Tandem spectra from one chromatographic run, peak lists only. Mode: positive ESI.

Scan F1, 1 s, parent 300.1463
large (over 30%): 268.270 283.322 | medium (5 to 30%): 109.024 117.033 123.161 129.098 240.156 258.178 264.200 | small (up to 5%): 241.751

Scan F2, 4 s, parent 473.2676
large (over 30%): 390.985 413.141 438.207 | medium (5 to 30%): 209.103 284.926 338.399 361.316 387.910 405.031 435.230

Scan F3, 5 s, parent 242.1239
large (over 30%): 125.157 142.153 224.277 225.173 | medium (5 to 30%): 168.169 182.132 183.143 206.170

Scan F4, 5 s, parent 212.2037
large (over 30%): 136.176 178.169 194.197 195.143 | medium (5 to 30%): 141.001 155.139 156.160 179.102

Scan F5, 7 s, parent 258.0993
large (over 30%): 258.097 | small (up to 5%): 124.112 130.155 141.928 148.174 168.184 169.834 188.075

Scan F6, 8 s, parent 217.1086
large (over 30%): 155.149 173.183 199.172 | medium (5 to 30%): 130.826 | small (up to 5%): 143.046 158.083

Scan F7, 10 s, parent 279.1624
large (over 30%): 149.057 205.127 261.258 | medium (5 to 30%): 197.225 221.034 | small (up to 5%): 109.139 167.098

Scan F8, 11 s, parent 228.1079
large (over 30%): 228.107 | small (up to 5%): 99.992 115.077 186.060

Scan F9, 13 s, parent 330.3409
large (over 30%): 330.339 | small (up to 5%): 133.871 143.113 145.105 186.058 189.860 242.049 269.267 302.765

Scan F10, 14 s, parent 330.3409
large (over 30%): 269.315 312.302 313.378 | medium (5 to 30%): 138.170 248.124 253.014 255.294 268.303 272.268 274.209

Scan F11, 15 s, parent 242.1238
large (over 30%): 180.066 224.188 | medium (5 to 30%): 72.073 86.117 97.105 109.094 137.097 181.956 198.176 226.118

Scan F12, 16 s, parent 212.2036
large (over 30%): 86.099 136.120 140.109 195.228 | medium (5 to 30%): 89.047 138.166 142.124 153.173 170.090 194.191

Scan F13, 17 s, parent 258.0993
large (over 30%): 258.098 | small (up to 5%): 93.020 94.857 94.997 99.997

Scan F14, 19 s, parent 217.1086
large (over 30%): 155.199 173.069 199.144 | medium (5 to 30%): 158.196 183.172 | small (up to 5%): 129.028

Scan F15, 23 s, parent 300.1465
large (over 30%): 269.328 283.355 | medium (5 to 30%): 184.078 237.275 240.168 242.275 281.261 | small (up to 5%): 187.159

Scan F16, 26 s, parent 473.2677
large (over 30%): 251.056 267.223 291.055 413.095 414.910 425.511 437.375 455.500 | medium (5 to 30%): 197.001 332.897

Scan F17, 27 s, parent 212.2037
large (over 30%): 179.219 195.217 | medium (5 to 30%): 109.113 123.019 124.132 152.189 194.248 | small (up to 5%): 141.160 149.949

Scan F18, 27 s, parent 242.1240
large (over 30%): 153.188 156.849 225.203 | medium (5 to 30%): 102.123 197.178 198.196 207.131

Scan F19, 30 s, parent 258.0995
large (over 30%): 258.097 | small (up to 5%): 111.880 116.916 163.919 167.025

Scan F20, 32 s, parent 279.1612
large (over 30%): 100.924 106.905 115.025 117.038 119.869 159.964 198.174 220.973

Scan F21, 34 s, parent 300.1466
large (over 30%): 268.336 282.285 283.148 | medium (5 to 30%): 226.169 265.332 271.250 273.097

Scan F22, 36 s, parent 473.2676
large (over 30%): 383.304 414.100 455.303 | medium (5 to 30%): 307.238 357.276 361.104 391.096 415.308 417.231 425.277

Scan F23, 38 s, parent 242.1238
large (over 30%): 224.111 225.264 | medium (5 to 30%): 126.161 142.088 182.109 184.205 196.155

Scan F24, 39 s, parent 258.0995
large (over 30%): 258.097 | small (up to 5%): 101.137 118.037 161.858 162.846 166.847 185.808 218.877

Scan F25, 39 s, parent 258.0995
large (over 30%): 240.034 241.216 | medium (5 to 30%): 74.083 184.150

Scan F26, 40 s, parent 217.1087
large (over 30%): 128.944 154.993 173.058 199.120 | medium (5 to 30%): 123.049 130.035 157.992

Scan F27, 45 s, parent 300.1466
large (over 30%): 268.296 282.269 283.278 | medium (5 to 30%): 111.149 123.159 127.008 199.133 203.111 238.245 279.120

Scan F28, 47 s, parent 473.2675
large (over 30%): 281.341 313.205 320.948 385.266 413.071 415.021 441.273 442.527 456.149 464.292

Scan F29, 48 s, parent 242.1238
large (over 30%): 224.243 225.115 | medium (5 to 30%): 167.089 206.263 207.171 214.113 | small (up to 5%): 58.073 155.043

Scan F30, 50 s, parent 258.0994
large (over 30%): 258.098 | small (up to 5%): 122.008 132.172

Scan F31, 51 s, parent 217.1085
large (over 30%): 155.118 173.204 199.149 | medium (5 to 30%): 129.029 143.083 158.044

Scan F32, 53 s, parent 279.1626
large (over 30%): 205.121 | medium (5 to 30%): 148.983 153.115 167.151 190.140 219.099 221.097 233.230 243.199 262.236

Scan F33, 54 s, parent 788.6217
large (over 30%): 184.034 | medium (5 to 30%): 185.112 186.126 532.432 647.541 705.655 729.199 757.759 771.681 | small (up to 5%): 621.215

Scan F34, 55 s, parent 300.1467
large (over 30%): 268.295 282.329 283.277 | medium (5 to 30%): 103.026 217.252 225.274 227.042 240.206 257.094 269.301

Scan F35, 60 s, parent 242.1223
large (over 30%): 207.177 225.124 | medium (5 to 30%): 157.114 169.181 196.126 211.266 214.156 | small (up to 5%): 147.140

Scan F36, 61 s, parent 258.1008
large (over 30%): 258.098 | small (up to 5%): 114.021 134.959 143.138 162.144 234.175

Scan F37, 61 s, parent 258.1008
large (over 30%): 100.130 142.111 198.079 240.228 241.754 | medium (5 to 30%): 173.005 214.089 229.913 240.950

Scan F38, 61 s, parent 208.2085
large (over 30%): 162.102 191.155 | medium (5 to 30%): 93.093 122.022 149.092

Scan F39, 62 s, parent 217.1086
large (over 30%): 155.060 173.098 199.155 | medium (5 to 30%): 143.070 202.115

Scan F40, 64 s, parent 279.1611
large (over 30%): 149.016 193.176 205.111 261.144 | medium (5 to 30%): 109.135 141.160 180.967 195.003 221.167 262.208

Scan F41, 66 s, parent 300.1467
large (over 30%): 254.276 282.339 283.248 | medium (5 to 30%): 93.001 110.992 125.099 226.182 229.277 240.936 273.213

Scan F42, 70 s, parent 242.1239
large (over 30%): 181.982 224.225 225.239 | medium (5 to 30%): 108.100 130.948 140.091 142.033 196.847 206.943 222.934

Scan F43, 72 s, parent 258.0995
large (over 30%): 258.097 | small (up to 5%): 109.906 150.939 152.087 152.900 154.891 174.031 182.163 201.106 204.123

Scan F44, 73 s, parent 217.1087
large (over 30%): 155.096 173.129 199.123 | medium (5 to 30%): 125.130 175.224

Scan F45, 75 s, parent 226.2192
large (over 30%): 86.091 136.145 192.114 192.962 208.201 209.223 | medium (5 to 30%): 116.068 163.211 166.205 185.158

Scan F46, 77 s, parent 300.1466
large (over 30%): 268.328 282.099 283.186 | medium (5 to 30%): 212.155 | small (up to 5%): 219.076

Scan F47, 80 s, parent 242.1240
large (over 30%): 142.085 207.187 214.173 224.266 | medium (5 to 30%): 102.126 182.069 225.197 | small (up to 5%): 208.230

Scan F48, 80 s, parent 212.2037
large (over 30%): 141.180 179.188 194.063 195.218 | medium (5 to 30%): 86.049 126.166 136.128 138.114 153.151 184.120

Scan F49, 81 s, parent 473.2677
large (over 30%): 281.219 341.118 385.351 415.222 423.361 454.956 | medium (5 to 30%): 347.279 357.350 361.288 416.404

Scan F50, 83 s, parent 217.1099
large (over 30%): 155.183 173.160 199.161 | medium (5 to 30%): 111.147 158.104 159.124 | small (up to 5%): 141.992 143.100

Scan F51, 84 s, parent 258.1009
large (over 30%): 258.098 | small (up to 5%): 112.104

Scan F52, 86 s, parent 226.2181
large (over 30%): 136.116 150.159 166.095 208.220 209.260 | medium (5 to 30%): 155.092 180.104

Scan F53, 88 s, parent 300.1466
large (over 30%): 268.252 282.339 283.256 | medium (5 to 30%): 199.157 226.084 240.247 | small (up to 5%): 103.097

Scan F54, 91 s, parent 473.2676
large (over 30%): 284.345 391.278 405.005 415.394 427.190 441.272 455.231 | medium (5 to 30%): 237.262 387.382 456.487

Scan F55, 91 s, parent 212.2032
large (over 30%): 136.101 141.035 153.197 179.187 194.224 | medium (5 to 30%): 58.085 74.103 122.066 138.096

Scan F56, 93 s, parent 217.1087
large (over 30%): 155.148 173.067 199.192 | medium (5 to 30%): 111.083 129.061 156.967 158.048 181.123 200.110 | small (up to 5%): 105.123

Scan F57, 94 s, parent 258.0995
large (over 30%): 258.098 | small (up to 5%): 93.050 96.875 108.942 145.085 200.117

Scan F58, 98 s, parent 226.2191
large (over 30%): 166.051 167.202 208.200 | medium (5 to 30%): 100.064 113.079 136.084 142.081 154.204 155.093 209.221

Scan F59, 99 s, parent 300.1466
large (over 30%): 282.326 283.353 | medium (5 to 30%): 95.097 123.110 212.198 225.261 241.000 264.161 269.300 272.166

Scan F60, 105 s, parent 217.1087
large (over 30%): 173.134 199.189 | medium (5 to 30%): 107.101 129.121 155.117 158.133 161.092 185.222 | small (up to 5%): 87.075

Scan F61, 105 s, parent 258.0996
large (over 30%): 258.097 | small (up to 5%): 100.007 146.886 188.001 210.938

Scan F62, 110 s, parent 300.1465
large (over 30%): 283.178 | medium (5 to 30%): 90.076 123.156 197.010 222.208 242.170 258.170 269.320 271.253

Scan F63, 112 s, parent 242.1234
large (over 30%): 182.216 206.237 224.240 225.124 | medium (5 to 30%): 82.905 109.122

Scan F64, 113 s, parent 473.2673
large (over 30%): 123.158 244.175 323.679 357.291 385.255 415.234 417.276 427.441 431.225 465.001

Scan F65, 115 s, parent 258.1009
large (over 30%): 258.098 | small (up to 5%): 107.926 143.823 235.833

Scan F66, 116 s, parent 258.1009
large (over 30%): 212.884 241.230 | medium (5 to 30%): 113.107 143.045 184.043 197.994 240.215

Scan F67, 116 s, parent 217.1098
large (over 30%): 155.036 173.134 199.101 | medium (5 to 30%): 109.146 129.127 | small (up to 5%): 111.127 158.051

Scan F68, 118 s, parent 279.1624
large (over 30%): 149.022 205.092 261.303 | medium (5 to 30%): 167.130 193.170 201.188 203.128 219.207 231.179 243.244

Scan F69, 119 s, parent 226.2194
large (over 30%): 84.044 154.111 167.138 180.186 | medium (5 to 30%): 58.058 71.076 113.143 190.150 192.241 198.066

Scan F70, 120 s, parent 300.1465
large (over 30%): 282.184 283.259 | medium (5 to 30%): 162.970 240.928 258.212 272.293 | small (up to 5%): 226.024

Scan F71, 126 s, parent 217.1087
large (over 30%): 155.118 173.159 199.136 | medium (5 to 30%): 70.044

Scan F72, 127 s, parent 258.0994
large (over 30%): 258.097 | small (up to 5%): 97.010 111.997 117.867 136.046 157.128 160.033 183.935 214.916 234.730

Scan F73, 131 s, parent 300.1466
large (over 30%): 283.209 | medium (5 to 30%): 151.165 215.164 241.276 282.271 | small (up to 5%): 254.267 264.155 265.198

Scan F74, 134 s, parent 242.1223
large (over 30%): 224.249 225.188 | medium (5 to 30%): 124.150 142.053 182.227 184.193 196.220 198.109 207.162 214.226

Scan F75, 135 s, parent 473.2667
large (over 30%): 415.306 455.158 456.091 | medium (5 to 30%): 153.136 283.119 291.930 323.241 425.807 461.060 462.350

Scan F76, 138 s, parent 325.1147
large (over 30%): 307.274 | medium (5 to 30%): 133.140 177.092 195.252 209.137 263.283 273.236 280.192 290.257 308.272

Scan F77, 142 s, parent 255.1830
large (over 30%): 155.158 195.073 237.275 238.226 | medium (5 to 30%): 95.075 147.185 151.099 196.864 201.174 209.247

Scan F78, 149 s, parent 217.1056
large (over 30%): 154.960 173.184 199.012 | medium (5 to 30%): 85.074 89.126 128.036 129.100 175.180 188.062

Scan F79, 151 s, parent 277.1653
large (over 30%): 171.150 192.157 195.200 203.197 215.203 219.148 221.151 231.146 235.254 259.260

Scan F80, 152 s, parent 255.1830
large (over 30%): 155.190 173.025 187.053 | medium (5 to 30%): 211.194 | small (up to 5%): 123.040 208.205 227.056

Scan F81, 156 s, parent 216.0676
large (over 30%): 216.068 | small (up to 5%): 110.097 128.015 141.140 147.114 157.027 185.129

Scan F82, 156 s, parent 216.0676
large (over 30%): 141.150 185.200 199.173 | medium (5 to 30%): 71.995 85.002 110.138 128.034 155.968 174.212 198.176

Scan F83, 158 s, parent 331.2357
large (over 30%): 185.121 | medium (5 to 30%): 187.181 199.116 256.189

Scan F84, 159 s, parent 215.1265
large (over 30%): 122.972 127.098 129.022 141.100 156.127 158.051 | medium (5 to 30%): 84.080 154.849 179.084

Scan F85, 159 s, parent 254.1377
large (over 30%): 172.975 184.076 187.063 | medium (5 to 30%): 106.006 124.128 155.168 218.792 222.258 236.192 237.263

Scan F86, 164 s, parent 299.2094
large (over 30%): 198.112 | medium (5 to 30%): 155.126 238.237 254.886 256.234 267.148 268.260 281.261 | small (up to 5%): 184.104 282.173

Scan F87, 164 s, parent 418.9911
large (over 30%): 104.993 186.996 | medium (5 to 30%): 90.977 172.981 269.000 | small (up to 5%): 254.984

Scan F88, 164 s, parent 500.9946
large (over 30%): 104.993 186.997 269.000 | medium (5 to 30%): 172.981 254.984

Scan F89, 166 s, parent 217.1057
large (over 30%): 84.107 85.087 155.027 173.199 185.145 186.110 199.168 | medium (5 to 30%): 142.169 145.090 148.087

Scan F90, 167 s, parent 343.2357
large (over 30%): 201.158 | medium (5 to 30%): 199.112 282.338

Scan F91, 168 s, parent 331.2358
large (over 30%): 185.113 | medium (5 to 30%): 187.150 199.157 256.229

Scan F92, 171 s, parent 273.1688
large (over 30%): 185.201 191.164 199.090 215.250 | medium (5 to 30%): 111.111 198.204 213.009 231.198 237.033 256.121

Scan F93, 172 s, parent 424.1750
large (over 30%): 424.176 | medium (5 to 30%): 315.186 344.046 369.344 | small (up to 5%): 100.113 100.920 195.165 274.912 317.031 339.804

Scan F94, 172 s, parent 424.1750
large (over 30%): 405.365 407.277 415.297 | medium (5 to 30%): 239.031 299.174 325.036 341.309 350.388 367.371 387.225

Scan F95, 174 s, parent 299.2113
large (over 30%): 198.137 281.226 | medium (5 to 30%): 149.157 155.098 199.094 239.216 255.046 256.168 267.218 282.280

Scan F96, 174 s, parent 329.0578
large (over 30%): 98.984 268.265 287.129 297.125 | medium (5 to 30%): 133.066 174.993 176.991 268.194 268.228 311.207

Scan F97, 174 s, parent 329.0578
large (over 30%): 250.971 253.034 268.310 287.183 311.271 | medium (5 to 30%): 133.135 193.233 237.291 297.243 310.303

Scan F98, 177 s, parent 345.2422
large (over 30%): 201.163 202.164 203.166 284.260 345.242 | medium (5 to 30%): 104.993 116.071 199.145 200.149 262.983

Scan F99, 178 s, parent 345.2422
large (over 30%): 201.124 202.134 203.117 284.228 | medium (5 to 30%): 262.947 327.330 | small (up to 5%): 199.257 234.166

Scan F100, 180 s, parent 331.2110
large (over 30%): 331.210 | medium (5 to 30%): 185.130 | small (up to 5%): 98.985 104.993 109.039 136.109 187.146 199.146 251.743 267.715

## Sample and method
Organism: Homo sapiens
Instrument: LTQ Orbitrap Velos
Study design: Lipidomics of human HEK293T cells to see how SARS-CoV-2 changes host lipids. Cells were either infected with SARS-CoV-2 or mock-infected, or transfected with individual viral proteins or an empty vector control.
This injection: time: 48 h; strain: HEK293T; treatment: viral protein orf9b plasmid; material: cells
Project: A global lipid map reveals host dependency factors conserved across SARS-CoV-2 variants
